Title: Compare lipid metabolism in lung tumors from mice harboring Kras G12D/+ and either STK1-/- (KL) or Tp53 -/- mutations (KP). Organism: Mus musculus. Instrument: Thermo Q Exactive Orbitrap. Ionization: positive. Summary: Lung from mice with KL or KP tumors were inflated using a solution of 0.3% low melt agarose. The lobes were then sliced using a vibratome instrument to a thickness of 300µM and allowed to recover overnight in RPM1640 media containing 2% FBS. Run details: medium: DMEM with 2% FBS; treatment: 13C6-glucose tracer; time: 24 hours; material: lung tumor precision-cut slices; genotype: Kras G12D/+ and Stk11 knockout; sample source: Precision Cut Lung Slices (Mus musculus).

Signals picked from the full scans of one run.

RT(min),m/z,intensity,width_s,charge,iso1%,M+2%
1.52,364.198,1.3e6,8,1,22,-
1.53,366.204,1.9e6,9,1,15,-
1.58,378.213,1.6e6,13,-,-,-
1.61,380.220,2.0e6,14,1,17,-
1.63,372.738,2.8e6,10,-,-,-
1.63,314.779,2.0e6,10,-,-,-
1.64,254.824,3.3e6,11,-,-,-
1.64,258.818,2.7e6,10,-,-,-
1.64,374.735,2.3e6,9,-,-,-
1.64,434.690,1.6e6,10,-,-,-
1.64,370.741,1.6e6,9,-,-,-
1.64,312.782,1.3e6,10,-,-,-
1.64,376.732,1.0e6,8,-,-,-
1.64,256.821,4.7e6,12,-,-,-
1.64,432.693,3.1e6,10,-,-,-
1.64,488.655,2.1e6,9,-,-,-
1.64,428.699,1.3e6,9,-,-,-
1.64,266.136,1.3e6,9,1,13,-
1.64,546.614,1.2e6,9,-,-,-
1.65,430.696,3.2e6,9,-,-,-
1.65,490.652,2.4e6,9,-,-,-
1.65,548.611,1.6e6,9,-,-,-
1.65,492.649,1.4e6,9,-,-,-
1.65,550.608,1.3e6,9,-,-,-
1.65,316.776,1.3e6,12,-,-,-
1.65,396.782,1.3e6,15,-,-,-
1.65,606.569,1.2e6,9,-,-,-
1.65,338.050,9.1e5,26,-,-,-
1.65,604.572,8.2e5,9,-,-,-
1.66,608.566,9.7e5,10,-,-,-
1.66,486.658,8.0e5,9,-,-,-
1.67,280.152,2.7e6,7,1,14,-
1.67,454.741,8.8e5,13,-,-,-
1.68,478.785,1.3e6,13,-,-,-
1.68,394.785,9.3e5,13,-,-,-
1.69,418.829,1.8e6,14,-,-,-
1.69,422.824,1.1e6,14,-,-,-
1.70,420.827,2.4e6,15,-,-,-
1.70,280.865,1.3e6,17,-,-,-
1.70,560.788,1.2e6,15,-,-,-
1.70,642.791,1.1e6,15,-,-,-
1.70,362.868,1.1e6,16,-,-,-
1.70,393.083,9.9e5,21,-,-,-
1.70,536.744,9.3e5,12,-,-,-
1.70,398.779,9.0e5,14,-,-,-
1.70,538.741,8.2e5,11,-,-,-
1.70,272.794,7.9e5,20,-,-,-
1.70,338.824,7.9e5,15,-,-,-
1.70,502.830,1.7e6,16,-,-,-
1.70,278.868,1.4e6,16,-,-,-
1.70,302.912,1.3e6,19,-,-,-
1.70,418.989,1.2e6,31,-,-,-
1.70,618.747,9.4e5,13,-,-,-
1.70,562.785,8.2e5,12,-,-,-
1.71,524.877,2.3e6,16,-,-,-
1.71,254.983,1.9e6,32,-,-,-
1.71,500.833,1.4e6,15,-,-,-
1.71,304.909,9.7e5,18,-,-,-
1.71,261.131,8.2e5,22,-,-,-
1.71,476.788,8.2e5,14,-,-,-
1.72,468.916,3.5e6,19,1,11,-
1.72,384.915,3.4e6,18,-,-,-
1.72,442.874,3.3e6,17,1,8,102
1.72,326.957,2.5e6,22,-,-,-
1.72,550.919,2.3e6,19,-,-,-
1.72,386.912,2.2e6,19,1,9,16
1.72,606.880,1.9e6,16,-,-,-
1.72,666.836,1.5e6,15,-,-,-
1.72,360.871,1.2e6,18,-,-,-
1.72,446.868,1.0e6,15,-,-,-
1.72,748.839,9.2e5,12,-,-,-
1.73,608.877,1.7e6,17,-,-,-
1.73,584.833,1.6e6,15,-,-,-
1.73,688.883,1.6e6,15,-,-,-
1.73,586.830,8.5e5,14,-,-,-
1.74,302.019,6.2e6,26,-,-,-
1.74,492.960,3.3e6,22,-,-,-
1.74,434.008,3.0e6,29,-,-,-
1.74,526.874,2.1e6,17,1,11,-
1.74,632.921,1.9e6,16,-,-,-
1.74,352.005,1.1e6,33,-,-,-
1.74,409.963,8.9e5,19,-,-,-
1.75,690.880,1.4e6,14,-,-,-
1.75,664.839,1.0e6,13,-,-,-
1.75,724.794,9.0e5,12,-,-,-
1.76,574.963,2.1e6,22,1,15,-
1.76,582.836,1.1e6,17,-,-,-
1.76,746.842,8.7e5,14,-,-,-
1.77,466.919,5.6e6,19,-,-,-
1.77,654.969,4.2e6,21,1,17,32
1.77,630.925,2.9e6,17,1,13,-
1.77,736.972,2.6e6,21,1,22,30
1.77,714.924,1.3e6,17,1,19,23
1.77,572.966,7.1e6,22,-,-,-
1.77,548.922,3.8e6,19,1,12,-
1.77,410.957,3.2e6,21,1,10,-
1.77,500.992,1.2e6,27,-,-,-
1.77,466.025,1.1e6,27,-,-,-
1.77,400.889,9.2e5,17,-,-,-
1.77,328.954,8.0e5,18,-,-,-
1.78,482.892,1.4e6,17,-,-,-
1.78,277.974,1.4e6,20,-,-,-
1.78,287.146,9.9e5,26,-,-,-
1.79,262.925,2.4e6,19,-,-,-
1.79,712.928,2.1e6,17,-,-,-
1.79,537.195,9.7e5,18,-,-,-
1.79,276.902,8.7e5,17,-,-,-
1.80,679.013,4.6e6,25,1,19,5
1.80,395.116,1.6e6,14,-,-,-
1.80,340.072,1.3e6,24,-,-,-
1.80,548.029,1.2e6,24,1,15,-
1.81,260.928,6.8e6,20,-,-,-
1.81,506.937,2.1e6,20,-,-,-
1.81,298.064,1.6e6,20,-,-,-
1.81,444.098,1.2e6,14,-,-,-
1.81,573.969,9.3e5,20,-,-,-
1.81,564.896,8.9e5,17,-,-,-
1.81,526.101,8.3e5,14,-,-,-
1.82,362.095,7.1e6,16,-,-,-
1.82,424.934,2.2e6,19,-,-,-
1.82,598.014,1.6e6,27,-,-,-
1.82,588.940,1.3e6,20,-,-,-
1.82,284.105,1.1e6,18,-,-,-
1.82,317.993,1.0e6,18,-,-,-
1.82,460.845,8.4e5,18,-,-,-
1.83,365.105,4.1e6,16,-,-,-
1.83,378.069,1.2e6,17,-,-,-
1.83,484.890,8.9e5,17,-,-,-
1.83,458.848,8.9e5,17,-,-,-
1.83,426.931,8.0e5,20,-,-,-
1.83,301.035,7.9e5,20,-,-,-
1.84,326.056,1.8e6,25,1,14,-
1.84,271.002,9.8e5,31,-,-,-
1.84,305.084,9.2e5,15,-,-,-
1.84,670.943,8.0e5,18,-,-,-
1.85,530.982,3.3e6,23,1,15,-
1.85,612.985,1.3e6,24,-,-,-
1.85,540.205,9.4e5,19,-,-,-
1.85,301.074,8.2e5,20,-,-,-
1.87,302.074,1.7e6,17,-,-,-
1.88,448.978,4.6e6,27,-,-,-
1.90,366.975,3.2e6,27,-,-,-
1.93,303.120,2.1e6,25,-,-,-
1.93,285.975,8.5e5,28,-,-,-
1.94,284.993,1.3e6,30,1,20,-
1.94,300.946,8.1e5,23,-,-,-
1.96,295.115,1.0e6,32,-,-,-
1.96,286.970,9.1e5,29,-,-,-
1.97,390.994,1.1e6,31,-,-,-
1.97,448.999,9.6e5,30,-,-,-
1.98,292.960,2.0e6,28,-,-,-
1.98,538.969,1.0e6,25,-,-,-
1.98,531.002,1.6e6,27,-,-,-
1.99,282.191,1.5e6,38,-,-,-
2.02,311.089,1.1e6,32,-,-,-
2.03,284.074,1.7e6,35,-,-,-
2.03,613.005,9.7e5,28,-,-,-
2.05,298.090,8.2e6,30,-,-,-
2.05,298.080,1.1e6,29,-,-,-
2.05,456.966,9.1e5,28,-,-,-
2.05,268.079,1.4e6,30,-,-,-
2.12,333.069,3.3e6,28,-,-,-
2.13,299.093,9.6e5,28,-,-,-
2.16,314.063,2.9e6,29,-,-,-
2.16,314.054,1.1e6,31,-,-,-
2.18,409.122,8.7e5,30,-,-,-
2.19,293.124,8.1e5,35,-,-,-
2.23,425.096,1.2e6,26,-,-,-
2.25,328.114,2.0e6,33,-,-,-
2.27,349.043,2.1e6,28,-,-,-
2.30,276.108,1.2e6,34,-,-,-
2.34,272.113,8.7e5,32,-,-,-
2.39,409.101,8.7e5,30,1,19,-
2.40,347.085,3.3e6,30,1,15,-
2.40,363.059,2.4e6,24,-,-,-
2.41,328.079,1.8e6,33,1,13,7
2.41,439.111,1.6e6,30,1,17,-
2.44,282.095,2.0e6,29,-,-,-
2.49,312.105,8.4e6,30,1,12,-
2.49,258.097,2.3e6,35,-,-,-
2.50,342.129,3.6e6,34,-,-,-
2.53,423.137,1.9e6,34,-,-,-
2.53,260.113,1.0e6,30,1,14,-
2.54,291.127,9.0e5,31,1,10,-
2.56,268.131,4.0e6,29,-,-,-
2.57,290.123,6.9e6,31,-,-,-
2.59,253.160,1.3e6,33,-,-,-
2.61,252.157,8.8e6,32,-,-,-
2.61,274.139,2.3e6,30,1,13,-
2.62,393.127,8.9e5,36,1,18,-
2.67,401.155,2.1e6,36,-,-,-
2.67,371.145,1.1e6,42,1,15,-
2.73,361.100,1.3e6,38,-,-,-
2.75,344.985,1.0e6,86,-,-,-
2.79,356.145,2.7e6,37,-,-,-
3.39,415.171,2.9e6,41,1,21,3
3.63,385.161,1.5e6,53,-,-,-
3.82,370.160,2.0e6,26,-,-,-
3.82,264.157,1.7e6,32,1,14,-
3.82,334.186,8.6e5,54,-,-,-
